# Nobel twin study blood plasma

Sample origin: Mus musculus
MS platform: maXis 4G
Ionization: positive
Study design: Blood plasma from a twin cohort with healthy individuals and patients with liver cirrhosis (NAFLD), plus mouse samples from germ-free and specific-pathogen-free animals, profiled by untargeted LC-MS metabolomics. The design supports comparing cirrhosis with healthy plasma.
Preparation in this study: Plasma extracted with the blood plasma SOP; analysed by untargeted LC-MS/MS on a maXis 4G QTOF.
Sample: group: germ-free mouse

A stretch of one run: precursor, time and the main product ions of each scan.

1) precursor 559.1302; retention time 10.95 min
pic 91.038 / 31, pic 117.093 / 33, pic 130.083 / 30, pic 132.987 / 30, pic 133.088 / 25, pic 178.986 / 40, pic 184.080 / 25, pic 223.072 / 33, pic 225.045 / 39, pic 266.961 / 29, pic 268.997 / 47, pic 270.140 / 28, pic 285.002 / 31, pic 286.011 / 26, pic 287.015 / 38, pic 355.082 / 52, pic 357.069 / 57, pic 358.057 / 40, pic 391.318 / 26, pic 533.883 / 26, pic 557.291 / 53, pic 559.131 / 1000

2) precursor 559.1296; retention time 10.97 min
pic 83.083 / 20, pic 97.064 / 19, pic 133.090 / 19, pic 145.103 / 20, pic 211.010 / 24, pic 223.063 / 42, pic 224.056 / 35, pic 225.059 / 37, pic 266.996 / 19, pic 285.025 / 32, pic 295.124 / 22, pic 300.062 / 67, pic 355.110 / 25, pic 357.061 / 22, pic 358.086 / 25, pic 371.092 / 33, pic 372.100 / 21, pic 373.091 / 60, pic 393.744 / 22, pic 521.053 / 25, pic 556.452 / 20, pic 559.133 / 1000

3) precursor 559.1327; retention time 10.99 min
pic 101.066 / 42, pic 123.042 / 43, pic 149.067 / 53, pic 165.089 / 49, pic 181.087 / 86, pic 195.101 / 57, pic 218.980 / 49, pic 223.043 / 56, pic 225.051 / 61, pic 235.790 / 45, pic 239.068 / 43, pic 265.256 / 47, pic 277.076 / 43, pic 283.155 / 41, pic 355.070 / 41, pic 373.102 / 72, pic 388.837 / 42, pic 399.064 / 42, pic 496.107 / 50, pic 507.164 / 50, pic 556.279 / 70, pic 559.131 / 1000

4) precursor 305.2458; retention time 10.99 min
pic 80.952 / 339, pic 81.076 / 457, pic 83.087 / 181, pic 92.060 / 228, pic 115.076 / 268, pic 135.923 / 315, pic 146.941 / 157, pic 149.935 / 236, pic 169.089 / 244, pic 193.085 / 291, pic 194.963 / 228, pic 211.011 / 291, pic 227.121 / 220, pic 253.860 / 150, pic 254.964 / 260, pic 281.230 / 291, pic 287.896 / 181, pic 305.243 / 1000

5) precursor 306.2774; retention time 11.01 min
pic 82.943 / 356, pic 116.094 / 644, pic 121.967 / 424, pic 130.097 / 610, pic 135.928 / 559, pic 153.916 / 559, pic 164.046 / 881, pic 168.000 / 457, pic 198.870 / 983, pic 203.104 / 762, pic 205.084 / 441, pic 213.114 / 695, pic 219.141 / 627, pic 221.104 / 356, pic 236.127 / 542, pic 263.063 / 441, pic 265.037 / 576, pic 265.064 / 576, pic 267.111 / 1000, pic 270.008 / 474, pic 303.865 / 305, pic 304.294 / 542

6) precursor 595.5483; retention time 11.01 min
pic 101.042 / 20, pic 107.052 / 13, pic 111.119 / 13, pic 117.075 / 26, pic 121.100 / 15, pic 131.090 / 29, pic 135.075 / 13, pic 174.143 / 13, pic 221.131 / 14, pic 296.287 / 20, pic 310.223 / 14, pic 313.292 / 43, pic 331.302 / 15, pic 341.157 / 16, pic 341.248 / 19, pic 343.262 / 16, pic 465.250 / 20, pic 577.532 / 82, pic 577.601 / 14, pic 578.545 / 52, pic 593.445 / 25, pic 595.546 / 1000

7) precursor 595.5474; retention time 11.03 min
pic 95.087 / 32, pic 101.064 / 30, pic 109.100 / 25, pic 113.078 / 43, pic 121.074 / 26, pic 123.041 / 38, pic 125.097 / 23, pic 127.089 / 27, pic 137.098 / 29, pic 196.104 / 29, pic 223.056 / 27, pic 237.112 / 36, pic 265.073 / 23, pic 302.259 / 25, pic 305.246 / 23, pic 331.291 / 25, pic 343.265 / 32, pic 389.897 / 37, pic 420.155 / 26, pic 577.550 / 67, pic 578.546 / 24, pic 595.550 / 1000

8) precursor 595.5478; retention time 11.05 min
pic 93.071 / 112, pic 95.085 / 125, pic 117.036 / 164, pic 127.094 / 125, pic 164.984 / 122, pic 171.084 / 125, pic 197.088 / 119, pic 197.947 / 112, pic 215.069 / 140, pic 265.069 / 128, pic 265.134 / 149, pic 281.173 / 112, pic 304.947 / 119, pic 330.237 / 119, pic 358.058 / 112, pic 365.242 / 128, pic 422.392 / 112, pic 430.684 / 225, pic 432.755 / 134, pic 433.307 / 182, pic 504.341 / 115, pic 595.550 / 1000

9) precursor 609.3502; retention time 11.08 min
pic 135.003 / 51, pic 184.073 / 324, pic 191.102 / 47, pic 195.116 / 58, pic 206.164 / 46, pic 214.082 / 54, pic 283.280 / 51, pic 355.083 / 59, pic 381.195 / 72, pic 396.262 / 49, pic 396.792 / 61, pic 421.776 / 47, pic 424.396 / 53, pic 431.240 / 58, pic 506.358 / 99, pic 530.440 / 69, pic 572.607 / 53, pic 605.786 / 55, pic 606.454 / 551, pic 607.317 / 201, pic 607.437 / 49, pic 609.348 / 1000

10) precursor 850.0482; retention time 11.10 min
pic 146.979 / 72, pic 167.981 / 58, pic 184.071 / 130, pic 227.927 / 42, pic 253.106 / 43, pic 288.003 / 53, pic 306.106 / 45, pic 313.051 / 61, pic 337.184 / 44, pic 359.955 / 46, pic 383.010 / 44, pic 465.262 / 50, pic 471.974 / 44, pic 478.324 / 86, pic 543.959 / 79, pic 655.977 / 53, pic 707.485 / 54, pic 807.999 / 1000, pic 808.985 / 71, pic 809.031 / 109, pic 845.791 / 45, pic 850.059 / 106

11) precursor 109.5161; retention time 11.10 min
pic 78.002 / 119, pic 79.001 / 338, pic 80.942 / 46, pic 82.926 / 59, pic 86.009 / 94, pic 87.005 / 737, pic 88.005 / 797, pic 88.080 / 39, pic 93.005 / 162, pic 95.012 / 84, pic 96.011 / 228, pic 97.011 / 1000, pic 98.015 / 267, pic 98.950 / 64, pic 99.017 / 123, pic 102.875 / 25, pic 102.959 / 91, pic 105.014 / 176, pic 106.016 / 215

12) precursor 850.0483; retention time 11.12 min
pic 123.043 / 72, pic 184.074 / 373, pic 185.080 / 124, pic 185.950 / 69, pic 227.936 / 85, pic 245.937 / 90, pic 246.923 / 91, pic 338.954 / 131, pic 388.978 / 108, pic 475.383 / 82, pic 495.951 / 69, pic 530.069 / 77, pic 551.729 / 70, pic 583.968 / 126, pic 656.723 / 75, pic 675.955 / 69, pic 807.999 / 1000, pic 809.015 / 232, pic 815.003 / 69, pic 847.522 / 96, pic 848.531 / 77, pic 850.051 / 91

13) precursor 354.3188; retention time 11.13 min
pic 75.027 / 134, pic 77.005 / 71, pic 95.018 / 121, pic 99.065 / 128, pic 111.065 / 94, pic 117.073 / 84, pic 118.076 / 118, pic 121.070 / 102, pic 131.090 / 237, pic 141.109 / 69, pic 147.083 / 53, pic 195.100 / 44, pic 247.060 / 49, pic 295.287 / 67, pic 310.318 / 62, pic 311.287 / 44, pic 311.318 / 52, pic 313.290 / 334, pic 314.295 / 115, pic 331.303 / 1000, pic 332.308 / 201, pic 354.320 / 526

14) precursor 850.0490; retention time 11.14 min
pic 148.081 / 85, pic 164.959 / 97, pic 171.105 / 91, pic 183.951 / 89, pic 184.074 / 281, pic 221.085 / 87, pic 226.976 / 103, pic 250.786 / 99, pic 269.151 / 93, pic 275.206 / 83, pic 275.966 / 107, pic 293.981 / 111, pic 299.926 / 111, pic 359.007 / 83, pic 359.953 / 101, pic 360.934 / 97, pic 361.946 / 95, pic 394.234 / 85, pic 675.973 / 152, pic 807.997 / 1000, pic 809.002 / 449, pic 850.048 / 213

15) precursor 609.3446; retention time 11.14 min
pic 81.031 / 51, pic 95.052 / 59, pic 125.062 / 49, pic 141.096 / 65, pic 165.049 / 49, pic 179.142 / 49, pic 184.074 / 206, pic 271.153 / 85, pic 273.102 / 52, pic 276.940 / 63, pic 295.134 / 56, pic 297.135 / 98, pic 325.159 / 53, pic 442.224 / 55, pic 509.316 / 58, pic 546.850 / 72, pic 590.684 / 58, pic 592.475 / 51, pic 606.420 / 53, pic 607.326 / 195, pic 607.463 / 74, pic 609.344 / 1000

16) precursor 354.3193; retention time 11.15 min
pic 75.027 / 78, pic 77.007 / 130, pic 79.022 / 47, pic 93.039 / 51, pic 95.016 / 93, pic 99.065 / 92, pic 101.044 / 81, pic 107.055 / 56, pic 113.077 / 182, pic 115.057 / 64, pic 117.072 / 66, pic 131.089 / 56, pic 145.101 / 65, pic 183.166 / 51, pic 264.272 / 61, pic 295.282 / 67, pic 313.295 / 281, pic 314.300 / 132, pic 331.304 / 1000, pic 332.301 / 273, pic 349.308 / 97, pic 354.318 / 340

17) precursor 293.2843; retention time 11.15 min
pic 83.086 / 117, pic 95.087 / 57, pic 107.087 / 129, pic 108.098 / 136, pic 111.116 / 144, pic 123.037 / 136, pic 131.089 / 140, pic 179.104 / 99, pic 207.084 / 76, pic 210.188 / 129, pic 214.878 / 170, pic 221.120 / 102, pic 224.100 / 159, pic 233.113 / 106, pic 235.130 / 167, pic 264.097 / 83, pic 274.072 / 83, pic 275.287 / 99, pic 279.933 / 125, pic 291.271 / 121, pic 293.280 / 1000

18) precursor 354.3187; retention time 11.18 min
pic 75.027 / 123, pic 77.005 / 85, pic 93.038 / 49, pic 95.017 / 100, pic 99.061 / 83, pic 107.054 / 42, pic 113.079 / 81, pic 117.073 / 117, pic 129.075 / 44, pic 131.091 / 57, pic 132.092 / 45, pic 141.100 / 46, pic 147.085 / 42, pic 184.076 / 46, pic 295.279 / 105, pic 313.293 / 293, pic 314.302 / 131, pic 331.304 / 1000, pic 332.307 / 301, pic 333.311 / 84, pic 349.320 / 77, pic 354.317 / 509

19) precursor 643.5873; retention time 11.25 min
pic 121.015 / 277, pic 137.010 / 160, pic 153.006 / 287, pic 154.000 / 75, pic 171.014 / 200, pic 190.991 / 73, pic 253.099 / 105, pic 265.102 / 81, pic 265.147 / 115, pic 267.088 / 73, pic 269.094 / 99, pic 280.895 / 87, pic 297.171 / 91, pic 381.060 / 85, pic 391.310 / 285, pic 429.268 / 83, pic 477.788 / 81, pic 512.796 / 89, pic 601.500 / 85, pic 640.020 / 85, pic 641.319 / 101, pic 643.583 / 1000

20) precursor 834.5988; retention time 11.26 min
pic 86.097 / 57, pic 111.117 / 42, pic 115.077 / 29, pic 118.083 / 29, pic 125.001 / 140, pic 146.982 / 50, pic 163.013 / 44, pic 184.073 / 1000, pic 185.078 / 154, pic 246.069 / 27, pic 295.153 / 34, pic 355.805 / 30, pic 460.221 / 32, pic 502.335 / 38, pic 581.980 / 31, pic 605.560 / 28, pic 773.523 / 28, pic 830.498 / 61, pic 830.552 / 37, pic 832.582 / 49, pic 832.603 / 50, pic 834.607 / 277

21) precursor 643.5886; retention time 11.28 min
pic 118.999 / 102, pic 121.015 / 302, pic 171.014 / 264, pic 179.004 / 105, pic 192.024 / 92, pic 197.007 / 105, pic 207.063 / 105, pic 254.059 / 115, pic 264.300 / 110, pic 265.164 / 107, pic 271.123 / 92, pic 279.127 / 102, pic 315.193 / 100, pic 318.226 / 137, pic 321.320 / 130, pic 383.161 / 105, pic 385.197 / 97, pic 392.311 / 130, pic 441.691 / 102, pic 641.304 / 137, pic 641.402 / 110, pic 643.584 / 1000

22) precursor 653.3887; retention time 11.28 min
pic 89.060 / 203, pic 93.071 / 128, pic 125.005 / 142, pic 142.086 / 97, pic 152.997 / 114, pic 181.052 / 114, pic 209.114 / 136, pic 231.073 / 128, pic 247.226 / 92, pic 263.100 / 94, pic 265.212 / 92, pic 319.033 / 108, pic 333.128 / 106, pic 379.295 / 125, pic 506.360 / 103, pic 537.348 / 117, pic 592.271 / 94, pic 639.450 / 114, pic 648.322 / 103, pic 651.294 / 94, pic 651.527 / 94, pic 653.390 / 1000

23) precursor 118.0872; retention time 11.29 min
pic 76.935 / 75, pic 80.940 / 38, pic 85.007 / 28, pic 85.949 / 19, pic 97.017 / 31, pic 98.952 / 58, pic 110.954 / 13, pic 118.087 / 1000

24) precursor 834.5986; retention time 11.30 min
pic 82.946 / 28, pic 86.099 / 60, pic 124.999 / 56, pic 146.980 / 21, pic 184.074 / 1000, pic 185.076 / 51, pic 186.076 / 26, pic 321.264 / 21, pic 575.505 / 23, pic 830.508 / 23, pic 830.560 / 25, pic 832.607 / 46, pic 834.600 / 164

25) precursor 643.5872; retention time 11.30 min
pic 97.066 / 158, pic 118.084 / 154, pic 121.013 / 427, pic 121.067 / 213, pic 123.042 / 158, pic 134.111 / 162, pic 137.011 / 451, pic 151.159 / 198, pic 153.002 / 427, pic 155.020 / 198, pic 156.019 / 146, pic 171.011 / 395, pic 246.968 / 138, pic 255.154 / 162, pic 273.134 / 150, pic 391.314 / 285, pic 413.286 / 146, pic 601.499 / 225, pic 640.086 / 142, pic 641.416 / 174, pic 641.483 / 162, pic 643.589 / 1000

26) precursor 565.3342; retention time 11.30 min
pic 104.109 / 129, pic 105.111 / 97, pic 121.068 / 100, pic 125.099 / 100, pic 137.934 / 111, pic 165.053 / 92, pic 184.068 / 113, pic 198.022 / 108, pic 203.106 / 94, pic 206.156 / 97, pic 280.150 / 186, pic 323.076 / 129, pic 323.110 / 100, pic 327.193 / 92, pic 337.172 / 108, pic 433.697 / 105, pic 478.344 / 129, pic 483.849 / 100, pic 489.223 / 121, pic 563.140 / 102, pic 563.360 / 102, pic 565.335 / 1000

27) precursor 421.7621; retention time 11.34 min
pic 82.072 / 249, pic 115.964 / 249, pic 123.043 / 473, pic 145.018 / 267, pic 163.012 / 279, pic 170.060 / 339, pic 174.989 / 297, pic 181.030 / 358, pic 184.073 / 1000, pic 185.083 / 303, pic 189.002 / 406, pic 202.994 / 249, pic 213.045 / 267, pic 214.947 / 394, pic 225.043 / 285, pic 228.048 / 279, pic 256.022 / 285, pic 279.234 / 279, pic 282.101 / 255, pic 337.169 / 751, pic 338.164 / 540, pic 342.359 / 249

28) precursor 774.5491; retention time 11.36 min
pic 83.087 / 41, pic 123.045 / 41, pic 132.991 / 53, pic 144.083 / 50, pic 162.134 / 41, pic 184.074 / 1000, pic 195.104 / 44, pic 250.119 / 41, pic 267.001 / 44, pic 269.136 / 40, pic 339.166 / 42, pic 385.271 / 147, pic 386.277 / 122, pic 390.275 / 133, pic 401.907 / 42, pic 416.286 / 42, pic 633.541 / 75, pic 693.990 / 125, pic 697.898 / 40, pic 736.035 / 47, pic 771.634 / 42, pic 774.540 / 120

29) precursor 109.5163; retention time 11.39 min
pic 79.000 / 298, pic 80.940 / 147, pic 82.940 / 68, pic 82.997 / 86, pic 87.006 / 257, pic 88.005 / 410, pic 88.032 / 31, pic 95.015 / 75, pic 96.012 / 208, pic 97.011 / 1000, pic 98.014 / 318, pic 106.015 / 631

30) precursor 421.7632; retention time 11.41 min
pic 86.098 / 597, pic 164.021 / 336, pic 168.026 / 395, pic 171.037 / 445, pic 184.071 / 1000, pic 193.030 / 336, pic 197.009 / 361, pic 203.006 / 403, pic 225.047 / 857, pic 226.096 / 395, pic 235.103 / 437, pic 258.001 / 445, pic 260.107 / 336, pic 265.989 / 370, pic 272.166 / 412, pic 305.023 / 504, pic 328.729 / 462, pic 337.169 / 824, pic 363.152 / 353, pic 419.152 / 428, pic 420.246 / 563, pic 421.759 / 386

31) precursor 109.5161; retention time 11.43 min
pic 79.001 / 182, pic 80.940 / 130, pic 86.011 / 49, pic 87.005 / 196, pic 88.005 / 465, pic 97.011 / 1000, pic 98.013 / 118, pic 100.011 / 95, pic 106.015 / 220, pic 107.012 / 62

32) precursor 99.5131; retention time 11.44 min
pic 79.000 / 505, pic 88.005 / 539, pic 89.004 / 483, pic 97.011 / 1000, pic 98.008 / 272

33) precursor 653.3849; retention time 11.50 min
pic 137.061 / 112, pic 138.064 / 139, pic 143.107 / 109, pic 165.059 / 137, pic 168.118 / 112, pic 201.165 / 101, pic 209.081 / 104, pic 228.030 / 137, pic 228.097 / 93, pic 237.116 / 115, pic 239.080 / 93, pic 272.125 / 104, pic 300.136 / 93, pic 303.081 / 120, pic 360.141 / 109, pic 360.323 / 107, pic 377.160 / 142, pic 407.111 / 98, pic 465.256 / 107, pic 494.225 / 115, pic 617.017 / 169, pic 653.386 / 1000

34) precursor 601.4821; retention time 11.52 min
pic 89.059 / 794, pic 118.097 / 481, pic 135.111 / 451, pic 137.059 / 657, pic 140.070 / 716, pic 164.987 / 461, pic 165.054 / 539, pic 166.984 / 589, pic 179.002 / 1000, pic 179.025 / 589, pic 181.084 / 706, pic 210.996 / 559, pic 214.987 / 726, pic 215.137 / 657, pic 219.081 / 481, pic 241.103 / 471, pic 291.060 / 490, pic 320.055 / 471, pic 439.819 / 726, pic 569.365 / 490, pic 599.277 / 461, pic 599.458 / 500

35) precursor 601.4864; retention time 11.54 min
pic 109.102 / 190, pic 124.997 / 251, pic 163.017 / 190, pic 164.991 / 349, pic 179.000 / 210, pic 180.001 / 354, pic 180.980 / 502, pic 195.998 / 190, pic 197.012 / 451, pic 198.013 / 282, pic 210.995 / 400, pic 213.009 / 236, pic 228.999 / 359, pic 233.188 / 354, pic 247.017 / 338, pic 285.133 / 287, pic 357.148 / 226, pic 476.316 / 200, pic 492.753 / 220, pic 598.558 / 205, pic 599.298 / 513, pic 601.483 / 1000

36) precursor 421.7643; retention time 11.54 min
pic 85.099 / 598, pic 86.098 / 961, pic 109.100 / 494, pic 123.083 / 624, pic 125.002 / 793, pic 149.022 / 507, pic 157.014 / 714, pic 170.996 / 519, pic 176.987 / 662, pic 177.091 / 519, pic 183.027 / 519, pic 184.072 / 766, pic 185.017 / 662, pic 190.010 / 728, pic 194.090 / 546, pic 209.016 / 1000, pic 213.043 / 494, pic 229.036 / 546, pic 293.137 / 533, pic 419.103 / 637, pic 419.185 / 779, pic 419.296 / 753

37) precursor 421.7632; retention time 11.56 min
pic 81.070 / 465, pic 83.088 / 456, pic 97.068 / 406, pic 112.989 / 584, pic 122.974 / 396, pic 133.103 / 475, pic 140.988 / 406, pic 163.018 / 634, pic 181.122 / 485, pic 184.076 / 1000, pic 189.003 / 624, pic 190.998 / 386, pic 201.027 / 475, pic 213.053 / 456, pic 215.123 / 406, pic 225.051 / 386, pic 251.127 / 456, pic 269.100 / 505, pic 337.174 / 673, pic 339.169 / 802, pic 344.180 / 426, pic 421.768 / 475

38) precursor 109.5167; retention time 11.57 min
pic 74.998 / 71, pic 77.003 / 59, pic 79.000 / 124, pic 82.915 / 53, pic 82.941 / 47, pic 83.999 / 127, pic 88.006 / 633, pic 90.936 / 55, pic 97.011 / 1000, pic 98.013 / 270, pic 100.014 / 84, pic 106.016 / 264

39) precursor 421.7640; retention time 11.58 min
pic 86.098 / 661, pic 111.115 / 222, pic 116.110 / 200, pic 121.104 / 200, pic 122.970 / 322, pic 123.042 / 228, pic 143.005 / 222, pic 154.966 / 217, pic 163.015 / 1000, pic 171.996 / 217, pic 184.077 / 717, pic 200.008 / 222, pic 225.037 / 278, pic 241.059 / 383, pic 256.026 / 267, pic 258.008 / 361, pic 267.263 / 217, pic 337.168 / 989, pic 339.160 / 689, pic 351.178 / 222, pic 352.180 / 467, pic 419.300 / 317

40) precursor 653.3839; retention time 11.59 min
pic 81.068 / 62, pic 115.075 / 58, pic 123.047 / 61, pic 123.117 / 58, pic 184.074 / 102, pic 252.093 / 66, pic 280.129 / 58, pic 351.835 / 66, pic 355.179 / 72, pic 360.038 / 75, pic 369.187 / 69, pic 370.209 / 70, pic 523.923 / 62, pic 557.319 / 77, pic 567.980 / 61, pic 615.342 / 74, pic 635.739 / 82, pic 639.260 / 62, pic 650.197 / 82, pic 651.293 / 58, pic 651.331 / 59, pic 653.390 / 1000

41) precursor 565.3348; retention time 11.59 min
pic 109.095 / 68, pic 138.066 / 69, pic 153.053 / 68, pic 163.073 / 64, pic 169.977 / 62, pic 180.106 / 62, pic 196.974 / 80, pic 223.097 / 86, pic 227.097 / 62, pic 252.855 / 71, pic 282.275 / 141, pic 296.289 / 68, pic 308.300 / 84, pic 319.087 / 71, pic 337.130 / 75, pic 366.812 / 69, pic 368.729 / 71, pic 383.888 / 68, pic 495.404 / 66, pic 504.331 / 62, pic 524.915 / 126, pic 565.335 / 1000

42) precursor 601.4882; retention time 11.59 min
pic 90.064 / 132, pic 147.092 / 132, pic 165.003 / 154, pic 179.000 / 214, pic 180.980 / 296, pic 184.071 / 173, pic 194.999 / 396, pic 196.976 / 195, pic 197.010 / 267, pic 198.987 / 223, pic 210.991 / 271, pic 228.997 / 135, pic 235.001 / 251, pic 237.070 / 138, pic 237.118 / 157, pic 239.096 / 154, pic 241.134 / 167, pic 248.020 / 164, pic 283.088 / 195, pic 295.166 / 145, pic 297.102 / 160, pic 601.485 / 1000

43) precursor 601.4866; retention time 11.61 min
pic 103.041 / 169, pic 117.093 / 123, pic 124.093 / 162, pic 127.081 / 133, pic 156.961 / 120, pic 164.984 / 175, pic 178.077 / 136, pic 193.105 / 120, pic 194.995 / 334, pic 197.012 / 565, pic 198.977 / 133, pic 213.008 / 341, pic 214.986 / 192, pic 229.008 / 201, pic 246.239 / 123, pic 263.103 / 127, pic 269.134 / 185, pic 447.298 / 153, pic 506.360 / 218, pic 598.557 / 123, pic 599.311 / 253, pic 601.486 / 1000

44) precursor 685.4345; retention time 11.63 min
pic 81.031 / 110, pic 97.072 / 114, pic 166.091 / 106, pic 184.075 / 218, pic 209.090 / 102, pic 209.115 / 78, pic 251.122 / 129, pic 255.114 / 89, pic 257.930 / 97, pic 295.116 / 85, pic 325.676 / 78, pic 329.168 / 87, pic 331.187 / 104, pic 353.281 / 150, pic 354.237 / 87, pic 366.768 / 93, pic 648.355 / 80, pic 658.389 / 114, pic 682.501 / 80, pic 683.316 / 102, pic 683.534 / 97, pic 685.442 / 1000

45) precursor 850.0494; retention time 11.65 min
pic 169.050 / 74, pic 184.073 / 646, pic 223.091 / 70, pic 228.912 / 82, pic 319.934 / 146, pic 325.168 / 122, pic 391.174 / 76, pic 445.234 / 74, pic 471.966 / 73, pic 478.316 / 78, pic 551.748 / 94, pic 599.372 / 74, pic 655.961 / 119, pic 665.445 / 171, pic 675.995 / 106, pic 693.993 / 100, pic 808.000 / 1000, pic 809.010 / 203, pic 846.764 / 74, pic 847.420 / 71, pic 847.564 / 82, pic 850.047 / 165

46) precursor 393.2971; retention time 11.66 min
pic 85.099 / 45, pic 97.102 / 53, pic 121.100 / 110, pic 122.094 / 46, pic 123.042 / 37, pic 124.998 / 45, pic 137.064 / 50, pic 159.055 / 34, pic 161.096 / 65, pic 175.008 / 48, pic 193.083 / 45, pic 205.081 / 48, pic 217.091 / 50, pic 221.118 / 57, pic 255.169 / 49, pic 261.099 / 42, pic 345.273 / 37, pic 355.277 / 48, pic 379.321 / 48, pic 391.149 / 49, pic 391.214 / 113, pic 393.295 / 1000

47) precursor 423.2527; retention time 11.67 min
pic 81.069 / 360, pic 85.032 / 378, pic 86.097 / 577, pic 102.096 / 378, pic 125.002 / 532, pic 137.062 / 360, pic 163.075 / 369, pic 167.012 / 585, pic 170.997 / 703, pic 174.996 / 369, pic 184.076 / 595, pic 189.008 / 387, pic 227.017 / 432, pic 239.060 / 631, pic 241.105 / 369, pic 258.006 / 441, pic 359.209 / 613, pic 377.227 / 1000, pic 379.221 / 784, pic 395.229 / 784, pic 421.203 / 496, pic 421.244 / 414

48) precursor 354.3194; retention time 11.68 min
pic 75.027 / 141, pic 77.006 / 275, pic 95.018 / 173, pic 99.064 / 299, pic 99.119 / 57, pic 111.117 / 117, pic 113.076 / 86, pic 117.074 / 266, pic 118.077 / 100, pic 121.071 / 105, pic 127.095 / 85, pic 131.089 / 167, pic 223.091 / 60, pic 237.115 / 70, pic 249.218 / 58, pic 277.188 / 70, pic 313.294 / 519, pic 314.307 / 58, pic 331.304 / 1000, pic 332.305 / 288, pic 349.310 / 204, pic 354.319 / 775

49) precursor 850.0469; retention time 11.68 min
pic 167.942 / 58, pic 184.073 / 570, pic 247.928 / 59, pic 275.196 / 54, pic 317.932 / 66, pic 328.965 / 55, pic 391.939 / 56, pic 431.951 / 68, pic 506.439 / 54, pic 533.305 / 53, pic 550.326 / 58, pic 675.983 / 84, pic 769.516 / 49, pic 808.001 / 1000, pic 808.578 / 55, pic 809.000 / 184, pic 810.010 / 53, pic 828.555 / 50, pic 836.078 / 53, pic 847.485 / 52, pic 848.509 / 76, pic 850.040 / 190

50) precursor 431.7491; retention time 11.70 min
pic 86.098 / 295, pic 97.029 / 182, pic 118.985 / 164, pic 124.998 / 562, pic 140.985 / 690, pic 151.148 / 160, pic 153.048 / 149, pic 154.992 / 153, pic 156.995 / 235, pic 163.020 / 206, pic 176.988 / 217, pic 181.028 / 306, pic 184.072 / 1000, pic 189.004 / 203, pic 194.998 / 238, pic 198.997 / 214, pic 227.022 / 231, pic 229.961 / 160, pic 271.006 / 146, pic 317.665 / 178, pic 324.894 / 146, pic 419.249 / 395

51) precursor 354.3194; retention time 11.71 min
pic 75.027 / 43, pic 77.006 / 187, pic 95.016 / 80, pic 97.105 / 35, pic 99.065 / 50, pic 101.044 / 78, pic 107.057 / 43, pic 113.078 / 87, pic 115.058 / 40, pic 117.073 / 161, pic 131.091 / 100, pic 147.083 / 94, pic 149.102 / 43, pic 295.279 / 54, pic 313.292 / 401, pic 314.290 / 76, pic 331.303 / 1000, pic 332.309 / 139, pic 333.304 / 47, pic 349.315 / 145, pic 350.320 / 37, pic 354.320 / 680

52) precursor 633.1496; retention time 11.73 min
pic 223.066 / 18, pic 224.065 / 31, pic 225.051 / 35, pic 226.057 / 19, pic 266.996 / 18, pic 285.017 / 20, pic 286.013 / 38, pic 287.012 / 31, pic 297.087 / 27, pic 299.067 / 75, pic 301.056 / 36, pic 355.072 / 50, pic 356.075 / 29, pic 357.067 / 22, pic 358.073 / 22, pic 371.104 / 74, pic 372.106 / 45, pic 373.095 / 82, pic 374.098 / 29, pic 447.110 / 26, pic 456.669 / 20, pic 633.150 / 1000

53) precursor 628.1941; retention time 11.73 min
pic 149.046 / 162, pic 207.038 / 152, pic 223.066 / 1000, pic 224.064 / 175, pic 225.044 / 554, pic 267.000 / 549, pic 268.989 / 154, pic 281.049 / 300, pic 282.049 / 163, pic 283.028 / 137, pic 285.012 / 475, pic 297.088 / 184, pic 299.060 / 559, pic 300.061 / 196, pic 355.070 / 863, pic 356.069 / 462, pic 357.072 / 188, pic 359.031 / 206, pic 371.101 / 963, pic 372.103 / 632, pic 373.092 / 241, pic 445.123 / 332

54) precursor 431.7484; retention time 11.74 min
pic 86.097 / 508, pic 138.992 / 321, pic 163.015 / 768, pic 166.925 / 184, pic 167.000 / 195, pic 169.019 / 273, pic 171.006 / 198, pic 181.025 / 246, pic 184.075 / 1000, pic 185.986 / 191, pic 189.005 / 297, pic 191.001 / 601, pic 203.033 / 208, pic 209.011 / 188, pic 213.011 / 218, pic 221.010 / 198, pic 237.043 / 215, pic 255.077 / 208, pic 272.141 / 181, pic 291.068 / 290, pic 301.052 / 177, pic 419.251 / 195

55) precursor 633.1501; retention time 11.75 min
pic 167.056 / 31, pic 208.029 / 38, pic 225.050 / 52, pic 227.035 / 51, pic 267.998 / 36, pic 281.050 / 74, pic 282.055 / 31, pic 283.053 / 65, pic 301.065 / 30, pic 302.051 / 50, pic 324.124 / 33, pic 357.066 / 99, pic 358.071 / 64, pic 361.019 / 40, pic 371.098 / 50, pic 372.096 / 48, pic 373.102 / 121, pic 447.113 / 45, pic 552.291 / 31, pic 631.330 / 39, pic 631.485 / 36, pic 633.150 / 1000

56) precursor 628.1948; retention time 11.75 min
pic 167.056 / 182, pic 223.064 / 429, pic 225.041 / 250, pic 226.046 / 183, pic 267.007 / 152, pic 268.980 / 112, pic 281.050 / 170, pic 285.008 / 352, pic 286.999 / 122, pic 297.083 / 113, pic 298.090 / 117, pic 299.063 / 381, pic 355.071 / 356, pic 356.067 / 155, pic 359.027 / 169, pic 360.032 / 116, pic 371.103 / 1000, pic 372.101 / 302, pic 373.102 / 126, pic 429.086 / 155, pic 445.116 / 320, pic 447.109 / 112

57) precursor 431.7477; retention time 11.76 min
pic 86.096 / 367, pic 125.001 / 617, pic 154.965 / 515, pic 163.016 / 428, pic 170.999 / 531, pic 184.074 / 1000, pic 189.008 / 311, pic 192.003 / 245, pic 199.012 / 469, pic 201.010 / 281, pic 209.007 / 286, pic 211.033 / 219, pic 215.014 / 337, pic 247.056 / 235, pic 251.059 / 260, pic 255.123 / 230, pic 257.082 / 291, pic 376.192 / 224, pic 382.171 / 525, pic 383.169 / 224, pic 385.172 / 352, pic 419.256 / 326

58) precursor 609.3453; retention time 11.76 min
pic 91.058 / 62, pic 149.047 / 52, pic 184.073 / 213, pic 207.032 / 52, pic 223.064 / 146, pic 225.043 / 107, pic 267.000 / 98, pic 267.993 / 43, pic 285.016 / 153, pic 337.161 / 47, pic 341.020 / 64, pic 349.196 / 45, pic 355.066 / 245, pic 356.064 / 51, pic 371.101 / 211, pic 372.103 / 58, pic 373.084 / 74, pic 429.090 / 49, pic 506.355 / 50, pic 607.273 / 86, pic 607.324 / 77, pic 609.345 / 1000

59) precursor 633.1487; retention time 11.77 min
pic 123.041 / 100, pic 146.096 / 52, pic 157.088 / 67, pic 206.909 / 58, pic 208.031 / 55, pic 250.990 / 56, pic 266.013 / 60, pic 269.116 / 56, pic 279.186 / 56, pic 287.004 / 84, pic 355.079 / 62, pic 357.071 / 63, pic 358.062 / 58, pic 361.017 / 52, pic 373.101 / 112, pic 380.214 / 55, pic 381.806 / 63, pic 560.675 / 52, pic 595.388 / 55, pic 604.216 / 55, pic 631.355 / 125, pic 633.149 / 1000

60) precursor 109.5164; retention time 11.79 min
pic 80.938 / 194, pic 82.938 / 49, pic 87.004 / 177, pic 88.006 / 435, pic 89.011 / 128, pic 93.003 / 123, pic 97.011 / 1000, pic 98.002 / 300, pic 98.017 / 246, pic 106.015 / 769

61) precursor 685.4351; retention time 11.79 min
pic 93.069 / 44, pic 111.079 / 64, pic 117.089 / 114, pic 118.087 / 46, pic 181.084 / 50, pic 184.080 / 73, pic 201.127 / 48, pic 203.100 / 51, pic 225.021 / 46, pic 279.821 / 56, pic 293.149 / 55, pic 323.846 / 52, pic 336.237 / 48, pic 370.102 / 48, pic 394.253 / 52, pic 412.775 / 50, pic 436.310 / 46, pic 475.202 / 58, pic 526.948 / 49, pic 598.321 / 68, pic 683.475 / 47, pic 685.434 / 1000

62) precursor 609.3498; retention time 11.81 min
pic 104.109 / 54, pic 149.135 / 52, pic 165.088 / 93, pic 166.092 / 51, pic 170.996 / 69, pic 184.073 / 285, pic 195.901 / 45, pic 225.039 / 50, pic 281.053 / 49, pic 285.014 / 116, pic 287.112 / 44, pic 327.140 / 55, pic 334.322 / 46, pic 337.167 / 49, pic 355.064 / 70, pic 371.098 / 109, pic 411.015 / 45, pic 431.385 / 62, pic 451.201 / 61, pic 506.366 / 64, pic 527.943 / 57, pic 609.348 / 1000

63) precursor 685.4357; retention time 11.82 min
pic 125.002 / 59, pic 149.041 / 62, pic 177.118 / 60, pic 183.083 / 52, pic 184.074 / 96, pic 209.114 / 55, pic 240.965 / 60, pic 253.109 / 60, pic 266.145 / 55, pic 277.177 / 98, pic 327.077 / 67, pic 327.121 / 59, pic 355.066 / 57, pic 508.486 / 69, pic 595.293 / 59, pic 660.364 / 73, pic 681.330 / 54, pic 683.271 / 78, pic 683.316 / 96, pic 683.442 / 54, pic 683.584 / 113, pic 685.435 / 1000
